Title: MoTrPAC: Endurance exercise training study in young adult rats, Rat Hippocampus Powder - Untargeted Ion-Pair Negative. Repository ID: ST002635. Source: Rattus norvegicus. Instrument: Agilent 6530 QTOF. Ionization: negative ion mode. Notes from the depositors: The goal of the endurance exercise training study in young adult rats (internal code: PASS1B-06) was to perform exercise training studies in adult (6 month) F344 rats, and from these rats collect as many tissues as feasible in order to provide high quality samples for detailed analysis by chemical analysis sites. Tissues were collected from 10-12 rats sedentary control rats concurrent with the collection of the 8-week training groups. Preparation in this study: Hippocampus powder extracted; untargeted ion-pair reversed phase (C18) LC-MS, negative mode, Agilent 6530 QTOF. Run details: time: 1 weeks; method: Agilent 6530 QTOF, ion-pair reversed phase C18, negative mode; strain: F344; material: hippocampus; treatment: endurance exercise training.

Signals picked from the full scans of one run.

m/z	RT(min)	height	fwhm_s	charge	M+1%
582.134	2.43	9.4e2	11	-	-
783.103	2.43	8.9e2	14	-	-
130.945	2.44	3.2e3	31	-	-
430.077	2.44	2.7e3	12	-	-
572.101	2.44	2.1e3	12	-	-
1079.943	2.44	1.0e3	40	-	-
792.041	2.44	9.0e2	10	-	-
543.050	2.46	2.1e3	11	-	-
534.077	2.46	2.0e3	13	-	-
494.107	2.46	2.0e3	12	-	-
540.045	2.46	1.8e3	11	-	-
560.145	2.46	1.7e3	6	-	-
458.102	2.46	1.6e3	24	-	-
545.045	2.46	1.5e3	10	-	-
696.125	2.46	1.4e3	11	-	-
692.059	2.46	1.3e3	7	-	-
378.117	2.46	1.1e3	4	-	-
592.074	2.46	1.0e3	8	-	-
359.003	2.48	4.0e3	14	-	-
472.125	2.48	2.7e3	12	-	-
509.113	2.48	2.7e3	12	-	-
360.999	2.48	1.9e3	15	-	-
552.056	2.48	1.9e3	13	-	-
546.041	2.48	1.8e3	26	-	-
325.065	2.48	1.7e3	13	-	-
591.113	2.48	1.5e3	12	-	-
443.002	2.48	1.4e3	10	-	-
610.060	2.48	1.4e3	10	-	-
634.059	2.48	1.3e3	16	-	-
618.061	2.48	1.3e3	11	-	-
451.983	2.48	1.1e3	6	-	-
612.047	2.48	1.1e3	5	-	-
565.034	2.48	1.0e3	7	-	-
630.036	2.48	1.0e3	25	-	-
576.108	2.49	2.2e3	15	-	-
441.007	2.49	2.1e3	17	-	-
616.079	2.49	1.6e3	11	-	-
483.055	2.49	1.4e3	7	-	-
134.047	2.49	1.3e3	11	-	-
505.035	2.51	2.6e3	10	-	-
1038.933	2.51	2.1e3	104	1	44
114.935	2.51	1.4e3	14	-	-
585.098	2.51	1.4e3	8	-	-
446.066	2.51	9.4e2	17	-	-
423.033	2.53	2.9e3	12	-	-
538.988	2.53	1.8e3	9	-	-
99.926	2.53	1.3e3	35	-	-
523.010	2.53	1.3e3	17	-	-
407.068	2.53	1.1e3	15	-	-
429.053	2.53	1.1e3	14	-	-
463.006	2.54	1.7e3	6	-	-
545.012	2.54	1.6e3	14	-	-
640.968	2.54	1.5e3	15	-	-
656.951	2.54	1.5e3	9	-	-
720.971	2.54	1.4e3	13	-	-
587.039	2.54	1.3e3	12	-	-
710.048	2.54	1.1e3	21	-	-
510.940	2.54	1.1e3	6	-	-
1062.019	2.54	9.4e2	14	-	-
401.052	2.56	2.1e3	17	-	-
516.992	2.56	1.2e3	12	-	-
714.960	2.56	1.1e3	15	-	-
838.947	2.56	9.0e2	10	-	-
556.969	2.58	2.6e3	19	-	-
562.985	2.58	1.5e3	14	-	-
736.933	2.58	1.2e3	8	-	-
422.999	2.58	1.1e3	10	-	-
1033.993	2.58	1.1e3	10	-	-
632.890	2.58	1.0e3	9	-	-
611.926	2.58	9.7e2	11	-	-
702.996	2.59	1.4e3	8	-	-
662.985	2.59	1.4e3	10	-	-
674.933	2.59	1.2e3	16	-	-
216.854	2.61	2.8e3	23	-	-
463.012	2.61	2.3e3	12	-	-
638.972	2.61	2.3e3	14	-	-
480.985	2.61	1.9e3	15	-	-
574.948	2.61	1.6e3	17	-	-
614.924	2.61	1.4e3	14	-	-
456.996	2.61	1.4e3	13	-	-
658.943	2.61	1.2e3	7	-	-
592.938	2.61	9.8e2	15	-	-
644.981	2.61	9.3e2	9	-	-
217.003	2.63	2.5e3	12	-	-
474.968	2.63	1.8e3	17	-	-
217.854	2.63	1.1e3	39	-	-
616.920	2.63	1.1e3	13	-	-
650.926	2.63	1.0e3	10	-	-
634.950	2.63	9.8e2	11	-	-
392.965	2.63	8.9e2	7	-	-
558.967	2.64	1.5e3	15	-	-
374.992	2.64	1.2e3	15	-	-
576.939	2.64	1.2e3	15	1	54
734.922	2.64	1.2e3	10	-	-
598.957	2.64	1.0e3	18	-	-
632.955	2.64	9.4e2	12	-	-
516.954	2.66	1.5e3	16	-	-
580.985	2.66	1.2e3	18	-	-
381.009	2.66	1.2e3	14	-	-
504.999	2.67	1.2e3	5	-	-
